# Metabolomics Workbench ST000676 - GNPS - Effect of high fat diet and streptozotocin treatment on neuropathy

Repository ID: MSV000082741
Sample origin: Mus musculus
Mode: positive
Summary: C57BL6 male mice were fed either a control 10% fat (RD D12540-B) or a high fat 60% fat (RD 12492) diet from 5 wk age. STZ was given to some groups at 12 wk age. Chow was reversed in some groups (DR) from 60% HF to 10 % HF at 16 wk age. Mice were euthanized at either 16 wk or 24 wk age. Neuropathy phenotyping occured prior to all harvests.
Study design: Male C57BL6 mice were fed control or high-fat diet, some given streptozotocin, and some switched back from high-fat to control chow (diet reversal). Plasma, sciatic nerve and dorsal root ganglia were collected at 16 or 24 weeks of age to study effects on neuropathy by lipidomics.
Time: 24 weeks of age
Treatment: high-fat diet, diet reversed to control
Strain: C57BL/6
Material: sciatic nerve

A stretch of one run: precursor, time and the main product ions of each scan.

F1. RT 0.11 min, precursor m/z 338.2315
59.0626 100
60.0829 21
60.0633 15
280.1003 6
149.0211 6
246.1835 5
88.1115 5
279.1555 4

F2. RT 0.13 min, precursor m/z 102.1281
60.0452 100
102.1246 60
60.0810 17

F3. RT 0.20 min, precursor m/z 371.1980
371.1991 100
59.0624 63
268.9796 9
129.0553 8
354.3742 6
241.1769 5
354.3532 5
311.0153 5
147.0658 4
311.0411 4

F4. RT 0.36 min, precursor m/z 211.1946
88.1102 100
169.0908 7
149.0548 5
193.1157 5
151.0772 4
127.0800 4

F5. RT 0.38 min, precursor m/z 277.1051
277.1048 100
112.8955 43
136.9411 3

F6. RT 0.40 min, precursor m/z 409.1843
409.1829 100
310.8470 43
114.8926 21
112.8949 11
212.8688 10
136.9398 5
308.8499 5
234.9152 3
210.8717 3
268.8303 2

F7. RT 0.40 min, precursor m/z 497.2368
316.9207 100
136.9394 97
497.2356 91
218.9426 68
234.9166 49
398.9242 38
300.9464 31
332.8919 26
414.8998 8

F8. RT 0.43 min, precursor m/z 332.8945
136.9397 100
234.9176 73
332.8958 32

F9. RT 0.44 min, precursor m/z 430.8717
234.9170 100
332.8953 96
136.9399 76
430.8722 25

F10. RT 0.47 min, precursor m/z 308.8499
292.2015 100
112.8949 16
308.8487 10
209.1284 7
210.8708 6
218.1277 5

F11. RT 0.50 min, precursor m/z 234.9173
136.9392 100
234.9159 34

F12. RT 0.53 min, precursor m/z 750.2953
364.1189 100
750.2910 33
425.1329 27

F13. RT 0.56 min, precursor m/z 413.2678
413.2682 100
88.1125 33
396.2278 17
338.1616 4
378.2058 3

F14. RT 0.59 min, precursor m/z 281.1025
151.0274 100
150.0267 84
149.0237 55
135.0787 26
207.0927 23
263.1590 13
205.0877 8
206.0935 8
264.1636 8
263.1978 8

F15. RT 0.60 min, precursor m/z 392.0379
376.2590 100
375.2477 79
149.0212 29
308.1991 25
377.2743 12
150.0275 10
167.0359 10
350.9860 9
279.1568 9
149.0372 9

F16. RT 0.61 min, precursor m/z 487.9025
487.9057 100
300.2786 46
460.4188 35
376.2614 24
414.2182 10
140.1425 6
263.7309 5
348.2837 5
209.1502 4
321.2766 3

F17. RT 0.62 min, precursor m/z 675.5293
675.5316 100
487.9050 41
300.2795 27
599.5548 19
460.4140 13
376.2593 13
486.4250 4
658.4777 4
437.1979 3
398.2488 3

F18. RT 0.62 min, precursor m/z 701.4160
376.2602 100
701.4143 89
326.1644 11

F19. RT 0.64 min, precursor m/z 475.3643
475.3629 100
376.2591 61
59.0620 8
415.2117 6
416.2086 5
100.1121 3

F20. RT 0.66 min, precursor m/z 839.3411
453.1685 100
464.3678 57
463.3655 49
425.1376 26
839.3444 23

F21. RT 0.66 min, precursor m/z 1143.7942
393.2869 100
768.5404 99
376.2597 58
751.5132 31
1143.7919 27

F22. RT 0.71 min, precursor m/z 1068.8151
318.3001 100
693.5547 64
1068.8068 31

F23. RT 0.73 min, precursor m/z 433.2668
416.2155 100
119.0851 36
120.0882 22
135.0798 15
136.0828 9
282.1422 8
281.1373 5

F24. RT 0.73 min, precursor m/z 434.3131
434.3127 100
417.2172 34
59.0624 11
119.0852 8
120.0882 5
135.0797 3
136.0832 2
376.2617 2
283.1414 1

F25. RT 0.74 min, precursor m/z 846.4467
415.2113 100
432.2380 47
846.4417 33
661.6145 19
460.4120 16
119.0851 8
281.1373 6

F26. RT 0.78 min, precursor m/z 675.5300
675.5242 100
487.9028 29
599.5518 17
300.2774 15
376.2629 11
658.4802 6
460.4102 6
437.1900 6
437.2076 4
460.4302 3

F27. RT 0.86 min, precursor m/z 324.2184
324.2227 100
279.1630 56
149.0218 54
307.2389 44
307.1836 32
230.2532 29
279.1989 24
207.1397 19
289.1603 19
205.0839 19

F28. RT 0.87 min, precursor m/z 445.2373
445.2347 100
59.0620 20
202.9709 5
333.0952 4
220.9750 3
428.3643 2
224.1013 2
326.2696 2
428.2919 1
377.2667 1

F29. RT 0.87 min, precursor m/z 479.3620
479.3598 100
88.1132 11
419.1751 2
102.1255 1
444.3252 1
419.1242 1
392.2537 1
300.2748 1
308.1935 1
231.2506 1

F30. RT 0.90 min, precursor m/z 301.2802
301.2819 100
58.0666 79
240.2341 61
140.1417 42
235.1654 18
141.1444 18
264.2379 18
209.1498 17
180.9765 15
236.1712 11
